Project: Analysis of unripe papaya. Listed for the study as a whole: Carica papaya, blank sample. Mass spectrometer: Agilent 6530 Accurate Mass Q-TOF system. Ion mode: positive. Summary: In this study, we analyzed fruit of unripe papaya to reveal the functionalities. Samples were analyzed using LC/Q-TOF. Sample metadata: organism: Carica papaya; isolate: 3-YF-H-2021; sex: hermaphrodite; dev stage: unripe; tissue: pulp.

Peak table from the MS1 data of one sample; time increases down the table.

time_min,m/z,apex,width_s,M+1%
41.66,228.194,1.6e3,7,-
41.66,786.597,3.2e3,10,-
41.66,694.493,1.9e3,14,-
41.68,721.501,2.8e3,13,-
41.68,124.086,1.4e3,16,-
41.69,155.133,1.6e3,2,-
41.70,228.192,1.4e3,2,-
41.71,762.585,2.0e3,7,-
41.71,239.128,3.3e3,24,-
41.73,690.502,2.1e3,35,-
41.73,577.517,1.3e3,2,-
41.74,664.449,1.3e3,5,-
41.77,130.049,1.5e3,14,-
41.78,228.192,1.5e3,3,-
41.78,155.140,1.3e3,3,-
41.78,279.158,1.2e3,13,-
41.79,118.086,3.4e3,45,-
41.79,130.158,1.6e3,36,-
41.80,714.503,1.4e3,21,-
41.81,149.022,1.5e3,14,-
41.82,450.353,1.5e3,32,-
41.88,228.193,1.4e3,2,-
41.88,441.297,1.4e3,22,-
41.91,141.112,2.4e3,17,-
41.91,270.169,1.3e3,8,-
41.91,721.496,1.3e3,3,-
41.95,155.137,1.4e3,1,-
41.95,457.270,1.3e3,29,-
41.95,786.596,1.4e3,8,-
41.98,230.245,1.3e3,18,-
42.01,171.147,2.2e3,48,-
42.03,228.194,1.5e3,12,-
42.06,441.293,1.4e3,2,-
42.09,786.593,1.2e3,10,-
42.10,172.096,2.1e3,40,-
42.12,163.130,3.8e3,118,-
42.14,239.127,3.9e3,60,-
42.14,228.194,1.5e3,20,-
42.15,163.074,3.8e3,77,-
42.15,261.108,3.3e3,46,-
